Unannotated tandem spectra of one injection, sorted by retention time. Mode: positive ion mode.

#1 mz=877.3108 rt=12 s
138.054,426 168.065,448 186.075,313 204.086,1000 362.093,201 366.139,370 388.105,148 512.194,143 536.669,147 610.186,208

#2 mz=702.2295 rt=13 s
145.048,189 163.059,600 272.065,129 281.069,93 325.112,226 343.121,80 353.090,151 362.096,1000 363.101,86 365.105,889

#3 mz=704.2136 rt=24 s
145.049,51 163.059,135 204.087,24 272.064,24 325.113,60 353.091,60 362.097,316 363.099,28 365.105,1000 366.108,61

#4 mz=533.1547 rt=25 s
182.033,226 191.039,380 200.044,291 263.058,229 272.065,493 281.069,204 321.050,155 344.087,124 353.091,418 362.096,1000

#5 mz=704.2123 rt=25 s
145.050,45 163.059,165 204.088,26 325.113,52 343.123,25 353.090,48 362.097,327 363.098,28 365.105,1000 366.109,48

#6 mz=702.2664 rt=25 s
145.049,206 163.060,546 272.064,104 281.070,63 325.114,224 343.123,62 353.091,130 362.096,1000 363.100,73 365.105,102

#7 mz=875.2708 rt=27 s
272.065,20 281.069,24 353.091,34 362.097,1000 363.099,83 364.093,26 533.157,113 533.656,49 534.157,15

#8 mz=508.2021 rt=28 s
97.027,17 103.053,33 120.080,1000 121.083,102 131.049,47 145.048,26 149.059,69 166.086,686 167.089,64 365.106,29

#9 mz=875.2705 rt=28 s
204.085,13 281.073,13 353.093,39 362.096,1000 363.101,75 364.093,18 366.140,13 533.155,115 533.653,49 534.160,23

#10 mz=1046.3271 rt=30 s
163.060,61 325.114,43 343.125,53 362.097,1000 363.100,109 365.106,188 366.139,31 533.155,484 533.660,224 534.159,74

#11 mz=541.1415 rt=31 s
91.036,111 277.000,1000 279.033,108 280.061,111 289.004,128 295.018,153 300.999,160 337.024,254 379.033,385 397.045,317

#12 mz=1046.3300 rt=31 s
163.060,61 325.114,91 343.122,42 362.096,1000 363.100,68 365.106,139 533.154,348 533.655,122 534.158,46 534.656,29

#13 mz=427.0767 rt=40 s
170.995,174 177.002,137 195.019,96 201.010,193 213.008,108 219.018,179 237.031,178 238.032,102 261.029,569 279.037,1000

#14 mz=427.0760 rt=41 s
170.998,173 189.007,174 191.040,122 194.993,149 207.013,118 219.019,245 237.036,118 261.031,357 279.039,1000 280.040,175

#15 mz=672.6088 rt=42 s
191.039,319 200.043,275 261.031,140 272.063,232 281.069,205 321.050,126 344.088,236 353.089,521 362.099,1000 622.031,145

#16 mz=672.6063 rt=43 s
191.041,246 261.027,200 263.055,211 272.067,322 319.031,93 321.048,115 353.089,311 362.096,1000 365.094,107 483.112,94

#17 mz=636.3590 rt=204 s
110.071,784 183.148,396 208.108,592 252.107,382 294.182,489 379.171,429 393.216,500 420.229,1000 448.226,442 588.352,449

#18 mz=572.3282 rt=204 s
110.070,311 183.149,1000 211.143,635 252.108,340 282.181,473 308.182,305 365.203,617 413.729,320 448.226,292 519.269,281

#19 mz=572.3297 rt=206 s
183.149,1000 211.146,436 282.183,495 365.206,592 379.231,212 405.218,224 413.727,229 448.228,277 478.298,234 519.265,331

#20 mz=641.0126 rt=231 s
228.991,40 229.088,36 333.062,1000 334.056,164 365.991,40 437.060,35 439.886,35 493.013,34 553.970,34 602.025,44

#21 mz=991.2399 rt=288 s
183.147,155 198.122,164 226.117,769 227.122,105 327.169,159 343.195,114 436.252,229 440.249,102 458.260,1000 720.414,112

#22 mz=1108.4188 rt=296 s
183.149,260 226.119,525 327.165,132 328.148,169 345.176,1000 436.259,440 437.250,115 555.309,208 640.384,163 780.420,110

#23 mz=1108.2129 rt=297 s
183.147,135 198.124,168 226.117,320 230.113,121 321.192,112 345.176,1000 346.178,200 356.196,135 436.262,338 555.308,153

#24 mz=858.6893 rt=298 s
183.149,464 198.125,231 211.142,266 226.118,1000 245.125,180 257.126,208 323.177,233 325.185,177 436.260,229 511.286,186

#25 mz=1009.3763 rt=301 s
115.086,253 183.149,460 197.126,263 198.124,265 211.142,656 212.145,263 226.118,1000 323.172,312 354.173,381 436.254,254

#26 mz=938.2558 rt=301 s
110.071,229 183.149,372 198.123,207 211.142,540 226.117,1000 323.170,288 354.179,227 436.255,209 453.246,236 624.366,226

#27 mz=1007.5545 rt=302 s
169.133,273 183.150,521 197.127,196 198.126,277 211.142,409 226.118,1000 323.171,314 410.239,267 436.255,227 624.369,246

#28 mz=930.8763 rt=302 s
183.149,402 198.122,250 211.142,317 226.118,1000 226.155,190 282.179,189 323.172,212 354.179,217 453.247,226 507.217,208

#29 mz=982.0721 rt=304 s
183.146,302 198.124,272 211.145,457 226.119,1000 227.123,166 233.126,164 268.163,259 354.177,209 436.256,205 453.245,197

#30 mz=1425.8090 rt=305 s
183.148,360 198.124,204 211.142,174 226.119,1000 327.162,177 436.253,669 440.250,188 470.250,236 624.371,234 893.481,162

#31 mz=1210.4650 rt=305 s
115.089,254 183.146,535 203.121,276 211.142,286 226.118,1000 245.127,307 268.166,285 318.149,214 437.252,210 470.245,236

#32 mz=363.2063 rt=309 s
183.068,65 201.077,120 202.083,25 219.090,289 220.093,42 237.100,1000 238.104,68 255.111,112 260.113,26 363.204,64

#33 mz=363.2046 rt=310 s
183.070,77 201.080,75 219.090,178 237.101,1000 238.105,138 255.109,69 275.029,45 279.117,42 323.051,56 363.209,41

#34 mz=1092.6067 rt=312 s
110.070,399 183.149,757 198.126,463 211.145,458 226.117,1000 230.112,275 354.181,319 399.218,325 436.253,546 862.478,312

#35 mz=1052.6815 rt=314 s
155.117,252 183.149,526 197.129,252 203.121,331 211.143,417 226.117,1000 323.168,336 354.175,274 436.254,284 598.306,249

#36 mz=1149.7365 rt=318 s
169.132,218 183.150,246 203.122,204 211.141,312 226.118,1000 298.175,244 354.175,228 436.252,328 437.255,218 624.366,194

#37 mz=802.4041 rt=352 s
147.125,67 220.036,346 321.048,58 337.272,1000 338.273,237 349.869,60 556.309,79 586.309,56 675.885,62 711.434,58

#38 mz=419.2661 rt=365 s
211.099,164 212.100,15 229.110,244 247.122,661 248.122,57 265.132,1000 266.134,76 283.142,147 401.261,30 419.271,70

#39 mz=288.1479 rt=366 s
179.050,46 184.108,28 207.114,31 211.098,178 229.112,186 247.121,568 265.132,1000 265.195,41 266.136,105 283.145,143

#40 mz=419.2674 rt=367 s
167.020,20 211.100,95 229.111,209 230.113,28 247.121,623 248.125,68 265.130,1000 266.136,96 283.142,124 419.270,34

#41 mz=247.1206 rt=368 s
122.950,164 124.990,161 139.005,139 152.987,132 163.026,237 173.997,135 211.099,406 229.102,223 230.113,195 247.120,1000

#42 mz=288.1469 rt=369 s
106.962,74 175.008,65 194.959,67 211.102,226 229.111,296 247.123,524 249.150,70 265.132,1000 266.130,122 283.144,180

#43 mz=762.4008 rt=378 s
122.062,344 152.069,177 184.070,274 220.035,259 276.070,173 306.076,202 350.158,146 516.309,1000 517.305,232 546.315,202

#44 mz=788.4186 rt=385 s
122.059,140 152.069,137 184.072,1000 185.077,156 276.059,213 464.314,140 542.322,862 543.333,276 572.338,141 604.533,105

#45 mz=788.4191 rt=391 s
152.071,96 153.074,105 184.074,1000 185.076,160 212.016,66 350.286,60 404.143,59 542.324,303 543.323,147 603.536,215

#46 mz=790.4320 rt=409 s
97.113,91 184.073,1000 276.059,193 544.338,556 545.339,145 574.344,219 575.359,110 592.363,90 593.359,136 603.534,97

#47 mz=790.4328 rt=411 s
122.057,105 184.074,1000 185.075,95 220.033,74 387.278,82 544.341,405 545.345,203 603.538,113 604.529,93 605.551,86

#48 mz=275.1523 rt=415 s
110.976,22 128.985,29 146.993,28 180.168,17 215.093,20 239.130,169 240.135,21 257.143,385 258.149,67 275.153,1000

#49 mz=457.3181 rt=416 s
239.131,151 257.142,216 258.146,29 275.153,1000 276.156,123 277.186,52 293.163,462 294.167,44 298.168,14 311.176,52

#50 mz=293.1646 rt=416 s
160.005,19 239.131,201 240.141,52 257.143,319 258.143,51 275.152,1000 276.157,140 277.156,59 278.182,21 293.163,411

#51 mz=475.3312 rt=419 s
165.102,19 239.130,69 257.141,257 275.153,1000 276.154,127 277.153,42 293.162,381 294.165,22 311.176,39 317.061,21

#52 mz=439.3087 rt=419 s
164.975,28 239.134,139 257.141,167 275.152,1000 276.154,94 293.163,264 294.171,77 311.173,77 419.093,27 437.181,41

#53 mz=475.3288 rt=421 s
148.900,34 154.927,36 239.129,166 257.142,365 258.141,39 275.153,1000 276.156,208 291.126,41 293.163,559 311.172,34

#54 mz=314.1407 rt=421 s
131.007,90 137.097,63 203.048,73 205.062,59 239.133,84 257.142,482 275.153,1000 276.154,140 289.124,57 293.165,494

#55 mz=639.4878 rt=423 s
239.133,137 257.139,267 275.153,1000 275.207,87 276.160,176 279.038,75 293.164,627 341.200,94 404.683,77 419.186,92

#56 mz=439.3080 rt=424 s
147.004,41 239.134,87 253.056,37 257.141,248 269.035,60 275.153,1000 276.159,108 293.163,466 294.166,116 315.176,38

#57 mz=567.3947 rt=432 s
190.961,61 265.145,86 267.163,82 283.156,145 285.172,328 301.171,359 303.184,1000 321.193,201 341.206,71 359.214,65

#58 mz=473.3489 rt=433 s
167.021,363 217.129,382 223.049,495 285.174,203 303.184,1000 321.195,215 322.226,220 322.727,257 359.210,478 377.228,246

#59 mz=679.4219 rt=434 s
267.164,216 285.172,207 303.184,1000 304.187,152 321.196,389 341.196,202 359.211,464 375.252,198 377.220,198 569.412,183

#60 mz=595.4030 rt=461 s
317.179,901 318.181,155 319.182,23 335.189,1000 336.193,234 337.166,12 337.216,23 338.198,12 339.292,17 353.201,23

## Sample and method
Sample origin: Homo sapiens
Instrument: maXis
Sample: extract: methanol-water (4:1); method: positive ESI, C18 RP-UPLC, maXis Impact, 5 uL injection; material: breast milk; clinical group: healthy
Accession: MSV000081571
